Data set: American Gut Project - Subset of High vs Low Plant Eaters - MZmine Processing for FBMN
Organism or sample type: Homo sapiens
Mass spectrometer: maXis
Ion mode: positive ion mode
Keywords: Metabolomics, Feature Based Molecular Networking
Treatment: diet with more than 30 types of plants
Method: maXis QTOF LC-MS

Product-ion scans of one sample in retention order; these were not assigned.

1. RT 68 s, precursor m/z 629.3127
        mass    INTENSITY
     159.112            2
     218.056            2
     230.075            2
     241.082            2
     252.135            2
     294.136            2
     329.146            2
     335.097            2
     337.945            2
     394.155            3
     415.208            2
     417.157            2
     435.097            2
     569.313            3
     603.005            2
     626.144            2
     627.319           38
     629.313          100

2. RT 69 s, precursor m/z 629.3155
        mass    INTENSITY
     130.022            1
     158.124            2
     166.091            2
     198.120            1
     277.167            2
     323.133            2
     326.024            1
     330.189            2
     351.137            2
     354.140            1
     382.136            1
     383.202            1
     413.097            2
     559.852            2
     569.317            4
     627.249            2
     627.319           34
     629.315          100

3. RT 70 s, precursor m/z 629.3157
        mass    INTENSITY
     114.054            1
     156.073            1
     185.049            2
     204.072            2
     208.100            1
     221.044            1
     243.123            2
     249.090            2
     258.244            1
     443.246            2
     471.233            1
     508.304            1
     549.031            2
     566.312            1
     569.302            2
     627.318           41
     627.397            2
     629.315          100

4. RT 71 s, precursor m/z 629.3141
        mass    INTENSITY
     129.098            1
     133.101            1
     201.131            2
     225.163            2
     251.090            2
     285.087            2
     288.088            2
     325.195            1
     340.149            2
     368.060            1
     386.160            2
     430.039            2
     448.046            1
     453.207            1
     569.315            4
     627.231            1
     627.316           35
     629.315          100

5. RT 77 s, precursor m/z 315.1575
        mass    INTENSITY
      86.099            9
      89.061           14
     120.079            6
     133.083           13
     144.080            7
     145.018            5
     157.131           11
     161.068            7
     163.025            6
     181.035            7
     185.128            6
     188.102            7
     207.055           11
     227.101            6
     233.073            6
     277.098            9
     293.134            5
     315.159          100

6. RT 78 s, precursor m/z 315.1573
        mass    INTENSITY
      86.096            8
      89.061           13
      92.018            5
     120.081            4
     133.083           11
     145.017            4
     157.129            7
     161.062            7
     181.041            7
     185.131           10
     196.086           13
     197.087            4
     207.051           16
     218.098            4
     233.069            4
     251.082           28
     277.100            7
     315.156          100

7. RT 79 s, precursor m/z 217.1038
        mass    INTENSITY
      86.095           10
     111.048            9
     118.089           13
     136.050           10
     141.072           11
     142.121           12
     152.985            9
     170.983           13
     173.067           11
     184.038            4
     187.918           12
     200.985            9
     203.027           12
     217.107          100

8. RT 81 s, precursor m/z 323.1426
        mass    INTENSITY
      89.059           62
     155.088           22
     160.043          100
     164.069           55
     176.982           27
     179.000           78
     182.062           26
     184.061           24
     194.119           21
     195.158           19
     197.099           20
     201.078           33
     204.004           19
     204.071           55
     205.010           27
     226.087           26
     275.084           21
     285.208           20

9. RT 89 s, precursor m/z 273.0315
        mass    INTENSITY
      84.079            5
      91.053           34
     120.082            6
     158.120            7
     164.999          100
     166.980            9
     174.996            6
     183.008            9
     185.993            5
     188.013            8
     203.066            5
     206.025           33
     207.027            6
     208.004            6
     244.094            9
     248.153            5
     250.015           18
     268.026           30

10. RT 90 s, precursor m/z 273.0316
        mass    INTENSITY
      91.054           76
      92.058           12
     137.061           23
     164.999          100
     165.037           13
     170.070           11
     170.099            8
     183.006           17
     188.017           22
     204.109            9
     206.031           17
     207.029           14
     208.009           11
     233.125            9
     249.021            9
     250.015           31
     268.027           20
     271.147           10

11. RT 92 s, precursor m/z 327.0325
        mass    INTENSITY
      80.054           21
      81.068           22
      84.081           21
      89.059           31
      90.061           32
      91.055           56
     126.094           21
     129.049           24
     133.082           38
     136.073          100
     139.057           24
     164.071           63
     182.078           88
     207.047           48
     208.990           65
     262.141           21
     266.781           26
     309.031           54

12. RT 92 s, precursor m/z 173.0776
        mass    INTENSITY
      84.960           11
      90.908           17
      98.094           14
     103.957            8
     117.072           13
     122.016           15
     125.962            9
     130.060            5
     131.931           14
     137.093           10
     143.977           16
     147.078            9
     149.958            8
     150.011           11
     150.076           18
     154.966           22
     158.081           13
     173.077          100

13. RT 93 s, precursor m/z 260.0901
        mass    INTENSITY
      83.051           11
      86.096           24
     120.085           11
     123.896           11
     134.034           14
     149.023           11
     151.007           13
     154.087           11
     160.934           10
     181.047           14
     184.982           10
     187.111           13
     205.016           11
     221.126           15
     227.060           16
     244.787           11
     247.060           11
     260.088          100

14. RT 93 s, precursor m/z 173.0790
        mass    INTENSITY
      85.069           24
      91.054           16
     113.035           17
     116.060           16
     120.052           11
     130.971           11
     142.999           14
     150.011           25
     156.102           10
     156.136           10
     173.079          100

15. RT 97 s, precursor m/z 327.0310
        mass    INTENSITY
      89.062          100
      91.056           63
     133.084           35
     136.075           53
     163.009           27
     164.071           60
     165.001           50
     177.115           26
     182.082           65
     205.044           16
     208.988           40
     209.949           17
     215.125           16
     237.036           23
     258.013           16
     259.973           24
     280.170           22
     309.016           32

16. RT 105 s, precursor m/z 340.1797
        mass    INTENSITY
      87.044            3
      89.060            7
     108.083            2
     132.103            2
     133.088            2
     144.077            6
     146.095            2
     155.101            2
     177.113            2
     179.086            2
     226.066            2
     265.080            2
     274.945            2
     285.081            2
     333.065            2
     338.178            4
     338.669            3
     340.178          100

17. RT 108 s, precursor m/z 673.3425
        mass    INTENSITY
     119.081            2
     185.132            2
     217.019            2
     338.108            2
     350.024            2
     387.936            2
     396.920            2
     408.878            2
     434.116            2
     457.055            2
     476.788            2
     518.130            2
     524.676            2
     541.221            2
     629.360            1
     671.347           47
     673.340          100

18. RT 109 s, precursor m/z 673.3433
        mass    INTENSITY
     136.088            2
     149.059            2
     209.087            2
     239.949            2
     344.987            2
     407.182            3
     525.416            2
     529.124            2
     572.625            2
     613.342            5
     614.352            3
     671.348           50
     671.706            2
     673.340          100

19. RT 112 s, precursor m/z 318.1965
        mass    INTENSITY
      80.054           24
      87.044            4
      89.059           90
      90.061            6
     102.068           19
     111.071            7
     116.068            5
     124.078           15
     129.102            5
     133.086          100
     134.094            4
     138.049            7
     146.098            5
     155.099           12
     164.109            7
     177.114           20
     283.169            7
     293.898            4

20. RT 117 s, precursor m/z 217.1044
        mass    INTENSITY
     100.074            8
     126.091           11
     129.102           11
     131.964           11
     135.115           10
     138.052            8
     150.009           16
     151.933           10
     157.085           12
     166.941           11
     169.957            9
     172.859           12
     174.060            9
     176.979            7
     186.072           11
     194.950            8
     217.103          100

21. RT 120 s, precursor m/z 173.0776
        mass    INTENSITY
      84.962           12
      90.902           17
      99.110           12
     122.018           28
     131.931            7
     145.074           11
     146.060           10
     148.983           17
     149.939           16
     150.014           27
     154.968           10
     155.098            4
     155.117           13
     173.080          100

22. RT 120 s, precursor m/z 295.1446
        mass    INTENSITY
      89.053           10
     120.043            9
     120.089           11
     123.045           18
     132.062           10
     150.030           11
     158.059           10
     186.091           10
     192.069           15
     198.082           10
     207.016           10
     207.109            9
     214.099           12
     240.088           13
     253.094           61
     272.808           11
     290.910            9
     295.142          100

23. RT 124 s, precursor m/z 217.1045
        mass    INTENSITY
      79.054           16
     129.102            9
     129.980           19
     130.065           20
     132.083           15
     170.008           17
     170.924            5
     203.091           12
     217.104          100

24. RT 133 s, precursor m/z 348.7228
        mass    INTENSITY
      89.060          100
     103.038           19
     111.071           11
     120.084            8
     124.075            8
     133.087           71
     134.089            8
     143.100            9
     144.077           24
     146.094           10
     152.072           12
     155.097           19
     166.094           11
     177.110           34
     180.100           15
     255.137           10
     283.178            9
     347.185           19

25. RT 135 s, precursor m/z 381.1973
        mass    INTENSITY
      86.099            7
      87.042            7
      89.059           43
     133.085           59
     134.100            8
     144.077           12
     151.065            9
     155.099            7
     166.090           15
     177.116           10
     185.112            7
     186.170            7
     188.104           22
     204.088            9
     221.135           18
     251.083            9
     379.211           10
     381.194          100

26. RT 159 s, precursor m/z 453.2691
        mass    INTENSITY
      84.084            4
      87.042            3
      89.058            9
     107.058            4
     120.079            4
     127.109            4
     133.086            6
     142.023            5
     166.087            5
     197.117            7
     215.127          100
     216.130           11
     259.152           13
     303.180           11
     331.166            4
     347.207            6
     435.252            8
     451.282            4

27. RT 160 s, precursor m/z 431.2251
        mass    INTENSITY
      86.097           10
      89.059           16
      95.087            9
     124.079           18
     133.087           14
     144.082            9
     171.110           13
     177.113           14
     196.106            9
     203.137           10
     228.122            9
     230.124           11
     302.151           16
     320.025           11
     413.271           11
     417.081            8
     429.145           14
     431.227          100

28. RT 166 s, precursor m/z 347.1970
        mass    INTENSITY
     136.041           14
     154.048            9
     174.091           12
     193.091            9
     211.085            9
     213.103           28
     224.127           11
     227.121           19
     231.112           10
     243.146           26
     245.128           49
     246.136           25
     247.141           14
     257.163           61
     258.167           18
     301.152           36
     302.165           14
     347.196          100

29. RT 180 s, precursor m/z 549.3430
        mass    INTENSITY
     164.068            6
     180.102            5
     211.122            8
     224.130            6
     225.137           20
     226.147            7
     227.154            5
     239.154            9
     241.168            5
     285.155            7
     299.175           97
     300.182           63
     301.189           26
     424.259            8
     425.267           12
     426.273            7
     547.324           27
     549.344          100

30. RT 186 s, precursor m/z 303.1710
        mass    INTENSITY
      81.072            9
     107.084           28
     121.101           16
     123.043           12
     135.120           12
     153.019           11
     177.051           19
     185.113           10
     186.127           11
     200.125           13
     215.117           19
     242.150           10
     243.144           26
     244.153            9
     287.138           17
     301.157           36
     301.212           13
     303.173          100

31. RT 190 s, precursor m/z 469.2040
        mass    INTENSITY
      91.053            3
     105.070            6
     119.085            4
     147.116           22
     205.161            3
     407.205           17
     408.210            3
     409.184           19
     410.185            3
     467.226           83
     469.203          100

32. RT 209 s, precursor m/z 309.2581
        mass    INTENSITY
      85.063           25
      95.086           21
     107.083           18
     115.050            9
     119.081           11
     130.077            9
     135.121           22
     141.071           12
     145.100           25
     149.131           25
     154.088           20
     155.106           10
     185.136           13
     197.114            9
     215.184           13
     225.131           12
     263.253           10
     309.254          100

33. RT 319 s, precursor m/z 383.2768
        mass    INTENSITY
      79.052            2
      84.080            2
      91.055            1
      98.061            2
     103.052            3
     124.076            2
     131.047            4
     132.050            2
     135.044           19
     136.047            1
     136.114            1
     137.085            1
     145.067            2
     150.090            1
     161.133            2
     164.105            2
     201.152            1
     383.276          100

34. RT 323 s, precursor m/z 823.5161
        mass    INTENSITY
     117.054            9
     117.090            3
     143.106            7
     227.199            8
     283.260            5
     539.266            4
     763.519            3
     821.522          100
     823.520           48

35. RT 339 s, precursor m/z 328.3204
        mass    INTENSITY
      83.087            4
      90.092          100
      91.056            5
      95.049            3
      95.083           10
     109.104            8
     133.102            7
     135.120            3
     137.133            3
     189.165            5
     202.124            3
     239.240           10
     262.199            4
     275.260            4
     310.306            4
     311.295           14
     326.301            4
     328.323           72

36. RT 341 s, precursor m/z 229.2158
        mass    INTENSITY
      83.087           13
      85.101           22
      89.057           38
      89.121            4
      97.064           21
     103.072           13
     121.089           14
     167.140            7
     172.167           13
     173.150            7
     191.183           14
     229.212          100

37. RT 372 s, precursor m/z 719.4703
        mass    INTENSITY
     171.137            8
     227.198           10
     716.469            4
     717.475          100
     719.473           68

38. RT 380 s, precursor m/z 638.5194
        mass    INTENSITY
      89.061            3
     133.085            9
     177.113            4
     311.294          100
     312.299           18
     593.460            9
     594.459            4
     638.520           89

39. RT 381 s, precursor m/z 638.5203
        mass    INTENSITY
      89.060            5
     133.083            6
     199.170            9
     311.294           94
     312.296           21
     355.322            3
     593.467           16
     594.477            3
     638.519          100

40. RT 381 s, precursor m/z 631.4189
        mass    INTENSITY
     199.165            2
     571.425            2
     629.424           53
     631.418          100

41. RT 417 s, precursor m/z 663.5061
        mass    INTENSITY
     171.137            4
     199.169           94
     200.172           11
     227.200          100
     228.204           13
     255.232            3

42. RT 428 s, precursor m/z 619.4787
        mass    INTENSITY
     171.138           89
     172.141            7
     199.169           41
     227.200           37
     228.205            8
     255.232          100
     256.236           15

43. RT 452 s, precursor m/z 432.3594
        mass    INTENSITY
      95.085            4
      98.984           40
     135.078            7
     150.065            5
     151.073           16
     152.082           15
     163.109            4
     164.083           44
     176.083            4
     189.090           11
     190.098            5
     191.105          100
     192.109           15
     203.107            6
     414.348            7
     429.373            7
     430.373           11
     432.359           31

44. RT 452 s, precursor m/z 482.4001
        mass    INTENSITY
     119.070            4
     160.112            3
     264.268            3
     282.220            3
     308.238            2
     310.213            2
     336.230            6
     350.280            2
     435.387            6
     436.400            4
     464.387           66
     465.392           27
     466.396            3
     480.383            3
     482.397          100

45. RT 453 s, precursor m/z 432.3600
        mass    INTENSITY
      98.984          100
     116.994           11
     135.081            6
     151.074            6
     152.083            9
     164.082           23
     165.087            4
     175.075            3
     189.091           13
     191.107           63
     192.111            6
     414.348            5
     430.377           22
     432.360           27

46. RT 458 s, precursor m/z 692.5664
        mass    INTENSITY
     143.105            4
     145.102            3
     158.079            3
     159.115            5
     199.167            3
     201.162            3
     215.180            3
     227.201           47
     228.206            4
     253.195            3
     299.260            3
     311.294            8
     313.275            3
     414.301           27
     415.306           10
     552.534            6
     553.534            5
     692.566          100

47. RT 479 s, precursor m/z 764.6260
        mass    INTENSITY
     109.102            1
     171.138            1
     199.169            1
     227.201           16
     228.203            2
     255.232           18
     256.235            2
     283.265            1
     311.296            1
     312.293            1
     761.518            1
     764.625          100

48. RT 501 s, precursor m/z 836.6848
        mass    INTENSITY
     227.200           23
     228.206            5
     255.233            7
     256.236            2
     283.264           16
     284.265            2
     309.279           10
     310.283            2
     311.296            2
     832.579            1
     832.732            4
     833.730            3
     834.669            6
     836.684          100

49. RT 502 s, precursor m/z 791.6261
        mass    INTENSITY
     199.169           26
     200.172            4
     227.201           74
     228.204           12
     255.232           18
     256.236            3
     283.263          100
     284.268           19
     311.295           51
     312.298           13

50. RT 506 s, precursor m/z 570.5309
        mass    INTENSITY
      81.069            4
      83.086            5
      95.087            4
     238.252           12
     256.263           13
     266.284           10
     272.260           12
     284.296           27
     285.299            7
     298.311            5
     302.307            6
     492.477           10
     510.489           75
     511.492           21
     534.524           14
     552.535          100
     553.540           27
     554.544            4

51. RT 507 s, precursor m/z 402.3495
        mass    INTENSITY
      81.069            2
     109.063            8
     121.065            6
     122.068            2
     123.042            2
     124.052            2
     136.052           10
     137.060           44
     138.065           14
     149.059            2
     149.095            3
     150.069            5
     151.075            2
     163.077            4
     177.091           26
     178.094            3
     191.105            2
     402.349          100

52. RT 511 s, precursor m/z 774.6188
        mass    INTENSITY
     227.201          100
     228.205           14
     309.279           90
     310.281           15
     770.586           38
     771.587           20

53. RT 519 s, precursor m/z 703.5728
        mass    INTENSITY
     199.170           14
     227.200           97
     228.205            8
     255.232           35
     256.235            5
     283.262          100
     284.265           14
     311.296            9

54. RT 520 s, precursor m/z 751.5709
        mass    INTENSITY
     227.198            3
     228.203            1
     229.205            1
     283.267            1
     284.263            1
     309.277            3
     310.281            2
     469.312            1
     551.393            1
     747.612            1
     748.627            4
     749.556            1
     749.632            2
     751.570          100

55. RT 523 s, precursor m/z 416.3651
        mass    INTENSITY
     122.072            6
     123.080            7
     135.081            2
     150.067           15
     151.075           77
     152.080           12
     163.077            3
     177.090            7
     191.105           15
     205.123            5
     414.374            6
     414.412            5
     416.365          100

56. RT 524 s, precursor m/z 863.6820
        mass    INTENSITY
     227.200           98
     228.205           10
     255.231           16
     256.236            4
     283.263           18
     284.266            4
     297.281            4
     311.294          100
     312.298           21

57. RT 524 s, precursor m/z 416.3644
        mass    INTENSITY
     122.072            2
     123.080            4
     135.080            2
     150.067           10
     151.075           56
     152.080            6
     177.090            6
     191.106           12
     205.121            3
     414.379            2
     416.364          100

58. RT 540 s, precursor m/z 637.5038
        mass    INTENSITY
      89.058            1
     133.085            1
     139.058            1
     149.097            1
     189.157            1
     203.175            1
     227.201            2
     263.262            1
     283.262            1
     309.279            1
     311.295            3
     344.303            1
     357.276           12
     358.276            3
     634.507            1
     635.400            1
     635.484            1
     637.502          100

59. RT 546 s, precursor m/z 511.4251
        mass    INTENSITY
     121.103            2
     123.055            1
     133.100            3
     144.086            1
     147.121            1
     161.130            1
     189.105            1
     195.111            1
     259.181            2
     336.242            2
     355.275            1
     465.378            9
     466.388            4
     483.396           24
     484.396            7
     508.417            4
     509.414            4
     511.426          100

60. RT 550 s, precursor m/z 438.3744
        mass    INTENSITY
      98.984           16
     108.045            2
     141.072            1
     149.098            2
     160.097            1
     161.136            1
     162.100            1
     174.088            1
     176.107            1
     183.125            2
     203.104            1
     227.209            1
     282.227            1
     310.219            4
     339.259            1
     436.346            2
     436.396            3
     438.372          100

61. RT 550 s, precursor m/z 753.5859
        mass    INTENSITY
     117.094            1
     151.152            1
     173.134            1
     180.173            1
     227.202            2
     228.202            1
     255.233            2
     291.212            1
     311.293            5
     319.253            1
     412.298            1
     749.546            1
     749.643            5
     750.450            1
     750.518            2
     750.647            6
     751.488            2
     753.586          100

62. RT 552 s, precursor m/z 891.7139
        mass    INTENSITY
     255.232           13
     283.263          100
     284.265           16
     311.293           12

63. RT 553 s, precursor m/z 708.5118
        mass    INTENSITY
     251.046           12
     327.078           19
     328.082            7
     383.140           15
     439.203           27
     440.208            8
     495.265           59
     496.269           15
     551.328           15
     552.336            5
     607.390           23
     608.393            8
     663.453          100
     664.455           44
     665.458           12
     708.513           14

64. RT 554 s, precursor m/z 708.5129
        mass    INTENSITY
     251.048           13
     307.113            4
     327.077           43
     328.081            6
     383.139           18
     384.144            5
     439.202           38
     440.204           10
     495.268           84
     496.268           25
     551.331           30
     552.336           11
     607.392           29
     608.394            7
     663.457          100
     664.457           45
     665.466            7
     708.508           15

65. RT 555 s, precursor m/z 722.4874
        mass    INTENSITY
     119.089            7
     227.194            7
     251.044           17
     327.079           42
     383.125           14
     384.144           12
     439.205           41
     440.204           13
     495.267           53
     496.268           15
     551.329           15
     607.384           35
     608.426            7
     663.454          100
     664.461           41
     685.440           14
     719.491            6
     719.578            7

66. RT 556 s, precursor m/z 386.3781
        mass    INTENSITY
      87.046            5
      96.062            8
     109.062            8
     109.097            8
     119.090            8
     123.114            9
     135.117           26
     146.057            7
     147.113            8
     149.134            7
     186.109            7
     247.214            6
     271.230            7
     321.184            6
     369.344            7
     371.240            7
     384.346            9
     386.373          100

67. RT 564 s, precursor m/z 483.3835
        mass    INTENSITY
      81.070           11
      95.084            9
     107.087            8
     109.101            6
     121.100           11
     124.125            7
     127.041            7
     141.063            9
     149.127            6
     163.148           11
     201.164            6
     219.221            7
     275.270            6
     370.363           11
     464.375            6
     480.399            9
     481.412            9
     483.388          100

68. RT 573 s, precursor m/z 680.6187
        mass    INTENSITY
      95.088            4
     105.068            3
     109.105            3
     137.134            4
     245.227            5
     252.270            4
     262.251           15
     280.263           27
     281.268            6
     298.272           15
     627.596            3
     644.600           21
     645.607           11
     662.606          100
     663.608           48
     664.620           14
     665.620            4
     680.622           77

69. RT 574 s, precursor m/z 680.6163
        mass    INTENSITY
      79.053            4
      81.070            4
     105.072            4
     119.088            4
     121.104            4
     250.254            5
     262.253           17
     280.264           28
     281.269            7
     298.276           14
     316.285            5
     424.379            3
     454.397            4
     644.594           19
     645.600            4
     662.610          100
     663.606           39
     680.621           58

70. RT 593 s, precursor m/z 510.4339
        mass    INTENSITY
     107.084            3
     119.072            3
     147.122            4
     158.095            4
     202.124            5
     282.219            4
     297.199            4
     310.222            3
     336.227            6
     420.361            3
     448.368            3
     463.418           12
     490.415            5
     492.423           71
     493.427           31
     494.437            4
     508.419           15
     510.431          100

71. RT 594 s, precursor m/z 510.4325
        mass    INTENSITY
     159.106            2
     198.124            2
     228.176            3
     282.219            2
     307.227            3
     308.233            4
     310.220            4
     311.209            2
     336.230            5
     378.276            3
     434.340            2
     462.401            3
     464.423            5
     492.419           67
     493.424           26
     494.431            5
     508.416            8
     510.432          100

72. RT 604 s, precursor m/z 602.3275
        mass    INTENSITY
     152.071            5
     157.104            5
     165.158            5
     189.098            5
     198.049            6
     200.165           15
     201.166           11
     225.016           11
     243.026           11
     286.068          100
     287.069           14
     382.364            6
     585.319            7
     598.354            6
     598.519            6
     598.553            7
     599.554           17
     602.323            9

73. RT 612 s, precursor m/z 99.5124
        mass    INTENSITY
      74.938            7
      76.933            3
      78.000            6
      87.006           36
      88.003           16
      91.949            6
      96.008            5
      97.009          100
      98.007           12

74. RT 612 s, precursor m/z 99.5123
        mass    INTENSITY
      74.938            6
      76.932            5
      87.006           25
      88.005           30
      96.009           24
      97.009          100
      98.007           17
